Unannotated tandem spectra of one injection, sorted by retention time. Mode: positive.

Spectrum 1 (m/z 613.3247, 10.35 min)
123.043 = 100
123.083 = 38
137.059 = 53
177.091 = 29
179.069 = 40
181.087 = 64
193.085 = 33
195.101 = 46
197.081 = 46
209.080 = 61
223.095 = 37
235.131 = 26
237.113 = 58
255.124 = 53
279.124 = 32
295.154 = 52
311.151 = 54
313.166 = 38
323.150 = 35
329.162 = 63
341.162 = 38
613.322 = 39

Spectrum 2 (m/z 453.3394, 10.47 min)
109.103 = 11
123.043 = 17
123.082 = 17
124.088 = 7
137.098 = 6
179.070 = 8
179.107 = 6
181.083 = 9
187.039 = 100
188.043 = 12
193.085 = 9
205.085 = 8
207.101 = 7
209.081 = 19
221.119 = 8
223.096 = 11
237.113 = 8
251.091 = 8
251.129 = 8
253.108 = 6
267.122 = 7
453.338 = 9

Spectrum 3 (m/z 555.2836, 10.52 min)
123.043 = 100
123.082 = 52
137.060 = 30
179.107 = 26
181.085 = 67
193.086 = 32
195.101 = 40
209.081 = 27
211.096 = 26
221.119 = 26
235.133 = 27
237.113 = 52
251.130 = 27
255.126 = 35
265.106 = 28
267.126 = 40
295.121 = 27
307.156 = 28
311.151 = 41
551.641 = 29
552.643 = 62
555.279 = 31

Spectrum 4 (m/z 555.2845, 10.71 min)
97.066 = 31
99.045 = 34
123.043 = 100
123.083 = 55
124.088 = 44
137.059 = 31
179.071 = 35
179.109 = 43
181.086 = 56
195.102 = 50
197.082 = 47
237.112 = 43
239.089 = 34
251.130 = 35
255.123 = 33
267.121 = 37
281.137 = 31
295.119 = 34
295.155 = 41
551.641 = 33
552.639 = 68
555.284 = 49

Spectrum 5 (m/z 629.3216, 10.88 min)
123.043 = 83
123.082 = 60
137.059 = 58
137.098 = 30
139.076 = 28
181.084 = 55
195.102 = 55
197.081 = 45
209.081 = 53
237.112 = 46
255.123 = 68
267.126 = 35
295.155 = 29
311.150 = 33
313.165 = 34
323.150 = 41
325.166 = 45
329.161 = 100
341.159 = 40
369.195 = 26
627.539 = 36
629.329 = 26

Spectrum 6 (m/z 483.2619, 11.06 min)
109.103 = 15
111.083 = 19
121.064 = 14
121.103 = 15
123.044 = 35
123.082 = 62
123.119 = 14
124.089 = 100
137.059 = 14
137.098 = 20
179.069 = 16
181.086 = 27
193.085 = 14
195.103 = 25
209.081 = 21
221.119 = 16
223.099 = 20
235.137 = 15
237.113 = 21
251.128 = 14
295.155 = 23
481.283 = 14

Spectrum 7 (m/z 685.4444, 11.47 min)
123.044 = 14
123.081 = 9
137.061 = 10
179.106 = 6
181.085 = 15
183.065 = 6
193.088 = 7
195.103 = 5
197.081 = 6
209.080 = 14
237.115 = 7
251.127 = 6
255.123 = 9
267.125 = 7
295.159 = 6
311.149 = 7
329.162 = 14
369.193 = 7
381.193 = 11
385.191 = 9
387.205 = 7
685.447 = 100

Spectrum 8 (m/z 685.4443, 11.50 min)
97.066 = 4
121.105 = 3
123.084 = 5
124.089 = 8
137.059 = 6
139.076 = 4
181.086 = 6
183.065 = 5
195.103 = 3
197.082 = 5
209.081 = 8
251.129 = 4
253.107 = 3
255.122 = 9
311.149 = 4
325.166 = 4
329.162 = 8
341.162 = 8
381.195 = 5
385.190 = 6
683.360 = 4
685.444 = 100

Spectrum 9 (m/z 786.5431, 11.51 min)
115.077 = 9
117.092 = 8
122.098 = 8
123.044 = 9
123.083 = 9
124.089 = 100
175.137 = 8
197.083 = 9
209.082 = 9
237.111 = 7
369.194 = 8
385.189 = 8
387.202 = 7
439.213 = 13
495.274 = 35
496.277 = 11
551.335 = 52
552.337 = 20
607.400 = 59
608.406 = 22
663.462 = 44
664.464 = 25

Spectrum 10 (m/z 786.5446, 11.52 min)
122.098 = 5
123.043 = 6
124.089 = 100
125.093 = 8
181.085 = 6
195.101 = 4
197.081 = 5
209.079 = 5
255.123 = 7
295.155 = 6
387.204 = 6
439.205 = 6
455.229 = 4
495.274 = 36
496.278 = 14
551.337 = 40
552.342 = 16
607.399 = 35
608.404 = 18
663.461 = 29
664.466 = 17
665.465 = 6

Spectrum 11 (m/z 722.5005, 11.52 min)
123.045 = 6
123.082 = 4
439.210 = 14
495.273 = 88
496.276 = 27
497.281 = 5
551.336 = 100
552.341 = 29
553.345 = 6
607.398 = 75
608.402 = 39
609.409 = 7
663.463 = 54
664.465 = 27
665.467 = 5
685.443 = 25
686.452 = 9

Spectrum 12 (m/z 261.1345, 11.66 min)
109.102 = 7
123.083 = 14
133.100 = 5
147.083 = 6
259.119 = 33
261.134 = 100

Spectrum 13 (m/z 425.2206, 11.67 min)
97.066 = 11
121.105 = 12
123.044 = 20
123.082 = 22
124.088 = 100
125.092 = 11
137.061 = 14
137.096 = 15
163.076 = 14
177.090 = 14
181.087 = 20
193.086 = 12
195.103 = 16
221.119 = 11
235.136 = 15
237.114 = 33
251.126 = 11
267.123 = 12
293.142 = 14
295.156 = 22
423.238 = 16
425.222 = 20

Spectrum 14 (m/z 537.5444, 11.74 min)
281.299 = 14
282.284 = 100
283.287 = 19
299.310 = 23

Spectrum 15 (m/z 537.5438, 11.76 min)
281.299 = 16
282.284 = 100
283.287 = 22
299.310 = 16
300.313 = 4

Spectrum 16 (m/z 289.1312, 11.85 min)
81.072 = 8
83.052 = 6
95.090 = 7
97.067 = 10
109.066 = 6
111.083 = 6
118.970 = 5
123.084 = 5
137.100 = 16
169.088 = 8
202.985 = 5
289.131 = 100

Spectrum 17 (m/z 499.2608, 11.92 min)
121.065 = 22
123.044 = 100
123.083 = 22
124.090 = 40
137.061 = 43
179.072 = 19
179.109 = 19
181.087 = 40
183.067 = 24
193.086 = 39
195.103 = 29
197.083 = 42
209.082 = 35
223.098 = 34
235.136 = 22
237.115 = 47
251.135 = 22
255.126 = 45
267.126 = 19
283.119 = 17
295.161 = 25
369.194 = 19

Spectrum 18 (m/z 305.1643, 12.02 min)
109.067 = 5
121.066 = 3
123.082 = 5
133.104 = 3
191.071 = 3
249.118 = 3
287.134 = 3
303.149 = 18
305.163 = 100

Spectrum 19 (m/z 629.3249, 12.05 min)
123.045 = 55
137.061 = 37
181.088 = 40
193.087 = 24
195.103 = 31
197.083 = 44
209.083 = 47
211.099 = 20
223.100 = 24
237.117 = 26
251.128 = 23
255.127 = 62
295.158 = 28
297.137 = 21
309.174 = 21
311.156 = 34
323.154 = 30
325.167 = 20
329.163 = 100
341.163 = 36
369.196 = 37
627.331 = 27

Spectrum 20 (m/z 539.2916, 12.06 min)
123.044 = 67
179.071 = 26
181.088 = 29
193.088 = 23
195.103 = 33
197.081 = 19
209.084 = 34
221.121 = 23
235.138 = 19
237.115 = 40
251.132 = 22
265.112 = 20
267.124 = 23
281.301 = 18
282.286 = 100
283.288 = 20
293.143 = 22
293.176 = 20
295.121 = 19
295.160 = 26
299.313 = 18
539.292 = 23

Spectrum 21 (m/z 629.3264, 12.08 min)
123.044 = 62
137.061 = 35
181.086 = 54
195.104 = 36
197.083 = 59
209.082 = 39
223.099 = 28
237.115 = 38
251.131 = 28
255.126 = 60
267.124 = 25
295.157 = 26
311.152 = 30
313.166 = 35
323.154 = 24
325.168 = 42
327.150 = 25
329.164 = 100
339.150 = 24
341.163 = 34
369.200 = 25
629.336 = 22

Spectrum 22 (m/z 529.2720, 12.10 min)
121.064 = 20
123.044 = 100
137.061 = 46
181.087 = 61
191.112 = 19
195.103 = 35
197.084 = 26
209.083 = 79
211.100 = 29
223.097 = 26
237.115 = 42
239.095 = 18
253.111 = 24
255.127 = 41
267.125 = 35
269.141 = 30
281.143 = 18
295.160 = 19
323.156 = 20
325.171 = 22
329.164 = 24
529.267 = 24

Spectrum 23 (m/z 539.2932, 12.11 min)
123.045 = 91
137.060 = 34
179.072 = 30
181.087 = 60
193.088 = 61
195.103 = 34
197.082 = 37
223.099 = 43
235.135 = 39
237.115 = 58
251.130 = 32
253.109 = 38
282.285 = 100
283.289 = 29
293.143 = 38
293.179 = 28
295.121 = 32
295.160 = 49
299.314 = 30
309.138 = 29
537.304 = 33
539.292 = 37

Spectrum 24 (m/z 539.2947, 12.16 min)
123.044 = 77
137.061 = 32
163.077 = 22
179.072 = 47
179.108 = 25
181.088 = 47
193.089 = 32
209.083 = 50
221.122 = 22
223.101 = 35
235.137 = 27
237.114 = 58
239.094 = 24
251.129 = 31
255.126 = 25
282.285 = 100
293.144 = 23
295.122 = 28
295.157 = 51
537.275 = 34
537.307 = 29
539.293 = 25

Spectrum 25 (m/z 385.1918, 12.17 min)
121.067 = 29
123.044 = 51
137.061 = 23
164.088 = 13
165.055 = 13
179.070 = 14
181.090 = 23
183.066 = 47
193.091 = 14
195.106 = 19
197.084 = 24
209.084 = 20
223.098 = 19
225.079 = 16
237.114 = 24
253.108 = 12
255.126 = 100
256.131 = 12
295.159 = 19
383.181 = 14
383.250 = 12
385.194 = 13

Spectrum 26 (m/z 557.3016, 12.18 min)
123.045 = 100
137.061 = 44
177.094 = 24
179.108 = 30
181.089 = 77
193.087 = 36
195.104 = 50
197.085 = 47
209.082 = 48
223.100 = 51
235.136 = 24
237.115 = 74
251.132 = 32
253.110 = 42
253.147 = 28
255.124 = 34
267.127 = 38
295.121 = 24
313.170 = 43
325.171 = 25
329.164 = 35
555.293 = 33

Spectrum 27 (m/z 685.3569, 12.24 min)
123.044 = 83
137.061 = 60
181.088 = 51
195.104 = 50
197.081 = 31
209.082 = 75
223.100 = 42
237.116 = 53
251.131 = 36
253.113 = 45
255.127 = 65
295.156 = 31
311.154 = 40
313.165 = 34
323.154 = 29
329.165 = 100
341.165 = 45
369.197 = 48
381.197 = 66
385.192 = 40
683.371 = 31
683.644 = 39

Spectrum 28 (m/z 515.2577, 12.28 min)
123.045 = 100
137.061 = 66
153.056 = 21
179.072 = 24
181.088 = 66
195.103 = 47
197.083 = 47
209.084 = 53
211.099 = 22
223.100 = 35
237.114 = 63
251.132 = 28
253.113 = 28
255.126 = 67
265.112 = 21
267.126 = 31
269.142 = 20
271.120 = 26
283.120 = 21
295.157 = 38
325.169 = 20
513.279 = 23

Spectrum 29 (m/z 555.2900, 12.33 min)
123.044 = 100
137.061 = 50
177.093 = 31
179.072 = 32
179.111 = 35
181.088 = 61
195.103 = 51
197.084 = 28
209.085 = 48
221.120 = 30
223.098 = 42
237.115 = 53
251.129 = 34
255.127 = 42
267.127 = 44
295.159 = 44
297.140 = 33
307.157 = 28
309.137 = 29
311.152 = 27
552.648 = 70
553.294 = 32

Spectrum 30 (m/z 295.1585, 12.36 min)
123.044 = 13
123.119 = 6
137.061 = 5
137.099 = 8
177.092 = 8
179.071 = 83
179.108 = 5
180.075 = 9
183.064 = 6
191.072 = 5
195.102 = 21
207.106 = 10
209.082 = 7
223.105 = 10
235.099 = 21
235.136 = 9
237.116 = 100
238.118 = 8
249.112 = 6
293.143 = 18
293.178 = 14
295.159 = 26

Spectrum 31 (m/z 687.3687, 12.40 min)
123.045 = 100
137.061 = 48
181.087 = 54
183.067 = 54
195.102 = 47
197.083 = 60
209.083 = 64
211.101 = 32
237.117 = 35
251.131 = 34
255.126 = 64
267.130 = 49
269.141 = 36
295.160 = 38
311.154 = 40
329.164 = 99
341.167 = 45
369.195 = 33
381.197 = 37
385.193 = 61
387.209 = 34
685.450 = 50

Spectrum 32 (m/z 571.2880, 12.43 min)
123.045 = 100
137.060 = 50
181.087 = 59
183.068 = 31
193.087 = 31
195.105 = 40
197.085 = 57
207.102 = 40
209.083 = 61
223.102 = 35
235.137 = 35
237.115 = 52
253.109 = 36
255.123 = 43
267.128 = 34
295.158 = 32
309.175 = 32
311.156 = 40
313.172 = 31
325.169 = 28
329.166 = 83
569.306 = 46

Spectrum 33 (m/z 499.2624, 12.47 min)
123.045 = 100
137.062 = 44
138.067 = 19
163.077 = 28
181.088 = 76
183.068 = 23
193.088 = 42
195.105 = 49
197.084 = 38
209.085 = 35
223.103 = 26
235.136 = 23
237.116 = 59
251.133 = 28
253.146 = 26
255.127 = 52
267.127 = 39
295.157 = 35
307.158 = 21
311.156 = 21
497.283 = 25
499.260 = 23

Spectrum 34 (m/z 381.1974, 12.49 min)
121.066 = 24
123.045 = 25
137.061 = 30
169.052 = 20
179.072 = 31
179.110 = 21
181.088 = 31
183.069 = 13
191.075 = 16
193.087 = 21
195.106 = 17
209.084 = 100
223.099 = 42
235.103 = 14
237.114 = 32
251.096 = 20
251.132 = 25
295.160 = 14
323.153 = 26
379.182 = 39
379.218 = 16
381.195 = 58

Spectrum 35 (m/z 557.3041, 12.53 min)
123.044 = 100
137.061 = 29
179.073 = 26
181.088 = 76
193.088 = 34
195.105 = 50
197.083 = 57
209.083 = 46
211.100 = 31
223.100 = 53
235.136 = 27
237.116 = 60
251.131 = 31
253.111 = 31
255.128 = 39
267.125 = 26
295.159 = 39
311.154 = 29
313.172 = 33
329.166 = 32
555.286 = 26
557.309 = 25

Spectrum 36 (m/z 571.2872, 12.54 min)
123.045 = 100
137.061 = 30
177.093 = 25
181.088 = 59
193.087 = 22
195.104 = 47
197.083 = 40
209.084 = 55
237.117 = 40
251.096 = 21
251.132 = 23
253.112 = 21
255.128 = 38
265.112 = 20
267.127 = 32
283.121 = 20
295.157 = 22
313.170 = 24
323.153 = 25
325.172 = 28
329.164 = 49
571.287 = 21

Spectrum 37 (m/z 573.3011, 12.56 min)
123.045 = 100
137.061 = 43
177.093 = 26
179.073 = 28
181.089 = 52
183.067 = 35
195.105 = 49
197.084 = 50
209.082 = 40
221.121 = 27
223.100 = 40
237.116 = 48
253.109 = 26
255.127 = 57
267.129 = 47
269.142 = 29
283.121 = 33
295.160 = 34
311.156 = 31
325.170 = 26
329.165 = 76
571.323 = 26

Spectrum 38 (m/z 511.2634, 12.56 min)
121.068 = 23
123.045 = 100
137.062 = 34
177.093 = 23
179.073 = 22
181.089 = 47
193.090 = 30
197.085 = 31
209.083 = 67
221.119 = 28
223.101 = 34
237.117 = 30
265.112 = 24
267.129 = 39
279.126 = 24
281.107 = 23
309.141 = 24
309.174 = 21
323.157 = 25
509.247 = 22
509.280 = 30
511.268 = 22

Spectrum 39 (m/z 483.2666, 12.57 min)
121.065 = 37
123.045 = 100
137.061 = 34
179.073 = 33
179.110 = 28
181.088 = 39
183.066 = 28
193.088 = 34
195.105 = 35
197.084 = 36
209.085 = 63
223.099 = 39
235.136 = 45
237.117 = 62
251.131 = 27
255.128 = 30
267.126 = 31
293.141 = 24
295.157 = 48
481.247 = 28
481.287 = 27
483.261 = 29

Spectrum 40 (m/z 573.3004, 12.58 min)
123.044 = 98
137.061 = 40
179.073 = 34
181.087 = 90
195.104 = 48
197.082 = 62
207.105 = 29
209.083 = 51
211.097 = 27
223.100 = 39
237.114 = 54
251.131 = 29
255.125 = 50
269.141 = 35
283.123 = 32
295.159 = 46
311.154 = 49
313.168 = 33
329.166 = 100
571.288 = 26
571.316 = 36
573.297 = 48

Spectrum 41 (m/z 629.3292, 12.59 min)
123.044 = 100
137.060 = 67
181.087 = 52
183.068 = 30
195.106 = 42
197.084 = 71
209.084 = 54
211.102 = 30
223.100 = 36
237.117 = 46
255.125 = 67
267.126 = 33
295.159 = 32
309.173 = 29
311.157 = 33
313.167 = 53
323.159 = 35
325.172 = 35
327.149 = 30
329.164 = 98
341.164 = 37
369.197 = 35

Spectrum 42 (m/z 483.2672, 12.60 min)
123.045 = 100
137.061 = 31
163.077 = 26
181.088 = 54
195.104 = 31
197.084 = 26
207.104 = 33
209.084 = 74
223.102 = 64
235.135 = 31
237.116 = 69
251.133 = 38
255.126 = 53
267.127 = 35
277.148 = 35
283.123 = 29
293.144 = 34
295.160 = 44
351.187 = 34
481.249 = 36
481.284 = 40
483.271 = 40

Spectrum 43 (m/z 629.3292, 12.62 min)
123.046 = 81
137.062 = 60
179.071 = 27
181.087 = 67
183.065 = 30
195.104 = 56
197.084 = 61
209.083 = 45
211.099 = 26
221.119 = 27
223.100 = 30
237.116 = 51
253.109 = 34
255.127 = 65
267.127 = 29
295.159 = 24
309.140 = 25
311.154 = 48
313.169 = 45
323.151 = 30
325.171 = 41
329.165 = 100

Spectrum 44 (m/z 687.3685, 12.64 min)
123.044 = 72
137.061 = 72
181.088 = 90
183.068 = 41
195.103 = 52
197.084 = 62
209.084 = 48
223.100 = 39
237.115 = 46
253.111 = 32
255.127 = 65
295.160 = 31
325.171 = 33
329.168 = 100
341.163 = 54
367.181 = 34
369.198 = 58
381.195 = 53
385.192 = 54
387.214 = 31
685.373 = 31
685.446 = 42

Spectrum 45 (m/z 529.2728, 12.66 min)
123.045 = 100
125.026 = 23
137.062 = 63
139.076 = 24
179.073 = 21
181.088 = 56
183.065 = 24
193.088 = 36
195.102 = 24
197.082 = 37
209.082 = 77
211.100 = 27
223.100 = 36
237.117 = 35
255.125 = 43
267.128 = 53
271.122 = 30
283.121 = 38
325.168 = 37
329.164 = 19
527.294 = 29
529.272 = 27

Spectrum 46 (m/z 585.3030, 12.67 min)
123.045 = 100
137.062 = 42
179.073 = 30
181.089 = 39
183.068 = 25
193.088 = 35
195.105 = 44
197.082 = 53
209.081 = 48
223.098 = 40
237.117 = 46
255.126 = 71
267.125 = 26
281.142 = 25
295.122 = 26
295.158 = 25
311.154 = 51
313.168 = 35
323.156 = 33
325.173 = 31
329.165 = 98
583.345 = 25

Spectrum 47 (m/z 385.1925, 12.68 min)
121.066 = 18
123.045 = 78
124.050 = 12
137.060 = 21
163.078 = 11
164.085 = 10
165.056 = 12
179.072 = 21
179.111 = 20
181.088 = 32
183.068 = 57
193.089 = 11
195.106 = 16
197.082 = 31
209.085 = 12
223.101 = 18
237.117 = 44
253.111 = 15
255.126 = 100
383.171 = 12
383.222 = 11
385.190 = 18

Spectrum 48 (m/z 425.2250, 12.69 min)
123.045 = 91
163.077 = 30
165.054 = 28
177.094 = 23
179.072 = 28
179.109 = 20
181.087 = 40
183.067 = 33
193.089 = 24
195.103 = 38
209.084 = 56
223.101 = 42
235.138 = 32
237.115 = 100
255.128 = 26
267.126 = 36
293.142 = 20
295.159 = 33
365.201 = 29
423.212 = 32
423.238 = 29
425.222 = 22

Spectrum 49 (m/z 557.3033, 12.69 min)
123.045 = 100
137.061 = 58
179.109 = 34
181.088 = 71
193.089 = 27
195.104 = 61
197.084 = 56
209.084 = 91
223.099 = 38
235.137 = 32
237.116 = 70
251.130 = 30
253.112 = 30
255.127 = 40
267.124 = 34
281.142 = 27
295.123 = 29
295.160 = 52
311.154 = 35
329.165 = 33
555.286 = 38
557.303 = 43

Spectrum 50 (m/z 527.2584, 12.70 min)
123.045 = 100
137.061 = 27
179.072 = 27
181.088 = 52
193.088 = 26
195.105 = 48
197.082 = 43
209.084 = 81
223.099 = 46
235.137 = 37
237.114 = 67
251.132 = 27
255.130 = 36
265.109 = 21
267.127 = 56
281.141 = 27
283.124 = 24
295.156 = 25
309.173 = 23
339.149 = 23
525.280 = 21
527.258 = 25

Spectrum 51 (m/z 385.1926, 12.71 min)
121.065 = 29
123.044 = 66
137.060 = 20
138.068 = 10
163.080 = 10
165.057 = 9
177.092 = 9
179.074 = 13
179.108 = 16
181.088 = 28
183.068 = 39
193.090 = 10
195.104 = 18
209.082 = 20
223.100 = 26
237.116 = 26
251.129 = 9
255.128 = 100
256.130 = 9
295.156 = 10
383.217 = 10
385.192 = 12

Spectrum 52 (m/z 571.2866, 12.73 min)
123.045 = 100
137.061 = 69
177.093 = 21
179.075 = 23
181.087 = 72
183.069 = 23
193.088 = 42
195.105 = 43
197.083 = 51
209.085 = 44
211.100 = 27
221.120 = 28
223.102 = 25
237.117 = 53
251.131 = 30
255.127 = 45
267.126 = 49
295.158 = 54
313.170 = 27
325.168 = 32
329.167 = 73
571.282 = 32

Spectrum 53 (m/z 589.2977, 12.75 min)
123.045 = 78
137.061 = 62
181.089 = 53
183.068 = 27
193.090 = 32
195.104 = 39
197.084 = 49
209.084 = 44
211.099 = 27
223.098 = 29
237.116 = 34
253.112 = 22
255.127 = 45
267.128 = 22
281.144 = 22
307.158 = 21
311.154 = 20
313.169 = 22
329.164 = 100
343.177 = 22
587.307 = 31
587.560 = 76

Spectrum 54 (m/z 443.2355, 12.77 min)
121.066 = 19
123.045 = 86
137.062 = 30
165.055 = 28
177.092 = 22
179.073 = 34
181.088 = 51
183.068 = 42
193.088 = 30
195.103 = 25
197.083 = 57
209.083 = 45
223.098 = 37
235.136 = 32
237.115 = 100
237.150 = 25
251.130 = 21
253.112 = 27
255.126 = 74
295.161 = 20
311.155 = 35
443.238 = 26

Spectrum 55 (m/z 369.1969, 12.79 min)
121.065 = 17
123.045 = 50
137.061 = 22
165.055 = 24
179.072 = 18
179.110 = 30
181.088 = 29
183.066 = 25
195.104 = 28
197.083 = 27
209.084 = 100
223.098 = 39
235.137 = 14
237.114 = 69
251.129 = 20
255.129 = 25
309.172 = 18
311.152 = 17
337.135 = 13
367.181 = 22
367.219 = 20
369.198 = 52

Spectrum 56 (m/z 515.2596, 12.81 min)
123.045 = 100
137.061 = 61
177.094 = 21
179.072 = 28
179.109 = 21
181.089 = 44
183.068 = 20
193.090 = 23
195.104 = 50
197.082 = 39
209.085 = 55
223.100 = 20
237.115 = 36
251.133 = 33
255.128 = 56
267.127 = 40
269.143 = 23
271.123 = 31
283.122 = 25
325.172 = 25
513.283 = 24
515.258 = 25

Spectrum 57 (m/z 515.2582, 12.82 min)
121.065 = 22
123.045 = 100
137.061 = 27
165.057 = 23
177.094 = 25
179.108 = 22
181.089 = 92
193.089 = 25
195.103 = 49
197.085 = 58
209.085 = 54
211.100 = 24
223.099 = 21
237.115 = 58
255.126 = 55
267.127 = 34
269.142 = 24
283.122 = 26
295.158 = 25
325.170 = 25
513.286 = 27
515.261 = 23

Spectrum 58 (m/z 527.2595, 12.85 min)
121.066 = 31
123.045 = 100
137.061 = 57
163.076 = 27
179.111 = 32
181.088 = 59
183.067 = 30
193.089 = 39
195.104 = 43
197.083 = 31
209.084 = 84
221.119 = 29
223.098 = 49
237.114 = 45
251.135 = 27
255.124 = 39
265.109 = 33
267.128 = 47
283.122 = 41
311.153 = 27
525.277 = 31
527.260 = 35

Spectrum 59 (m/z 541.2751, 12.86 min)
123.044 = 100
137.061 = 33
177.094 = 23
179.073 = 30
181.088 = 57
193.088 = 37
195.104 = 46
197.082 = 33
209.083 = 59
211.100 = 32
221.120 = 34
223.098 = 41
235.136 = 23
237.116 = 80
251.133 = 24
255.126 = 37
267.127 = 30
281.144 = 27
283.122 = 26
295.121 = 30
295.157 = 45
539.290 = 28

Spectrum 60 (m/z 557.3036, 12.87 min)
123.045 = 78
137.060 = 45
179.072 = 37
181.088 = 100
193.088 = 51
195.103 = 60
197.084 = 65
209.083 = 45
223.100 = 38
237.117 = 50
239.094 = 29
251.131 = 35
253.150 = 31
255.126 = 53
267.128 = 40
293.146 = 29
295.159 = 42
311.154 = 30
313.169 = 33
329.165 = 31
555.301 = 31
557.311 = 41

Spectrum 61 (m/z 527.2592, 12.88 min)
121.067 = 23
123.044 = 100
137.061 = 39
179.073 = 22
181.088 = 86
193.090 = 55
195.105 = 34
197.086 = 39
209.085 = 93
221.122 = 30
223.098 = 58
237.117 = 48
251.095 = 23
255.126 = 35
267.129 = 60
277.148 = 23
279.127 = 28
295.160 = 48
307.160 = 25
325.169 = 25
329.167 = 25
525.276 = 39

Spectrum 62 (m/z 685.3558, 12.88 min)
123.045 = 80
137.062 = 61
177.092 = 38
181.088 = 45
193.088 = 41
195.105 = 41
197.083 = 58
209.083 = 77
211.099 = 36
223.099 = 36
235.137 = 33
237.114 = 54
253.113 = 31
255.128 = 37
323.157 = 37
329.165 = 100
353.165 = 32
369.198 = 44
381.198 = 35
385.195 = 48
387.208 = 32
683.650 = 35

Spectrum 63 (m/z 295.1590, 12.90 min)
121.067 = 7
123.044 = 21
137.099 = 6
163.079 = 5
165.092 = 7
179.072 = 91
179.109 = 10
180.078 = 8
181.088 = 5
183.069 = 5
195.104 = 26
207.106 = 14
221.119 = 8
223.099 = 14
235.135 = 8
237.115 = 100
238.116 = 9
254.291 = 6
275.170 = 6
293.143 = 20
293.179 = 22
295.156 = 25

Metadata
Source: Homo sapiens
Mass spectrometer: maXis
Sample: extract: 90% ethanol, resuspended in 50% methanol; material: feces (swab extract); method: C18 RP-UHPLC, positive ESI, Bruker maXis Impact HD
Dataset: feeding study
Tags: human, fecal, swab wash test
Repository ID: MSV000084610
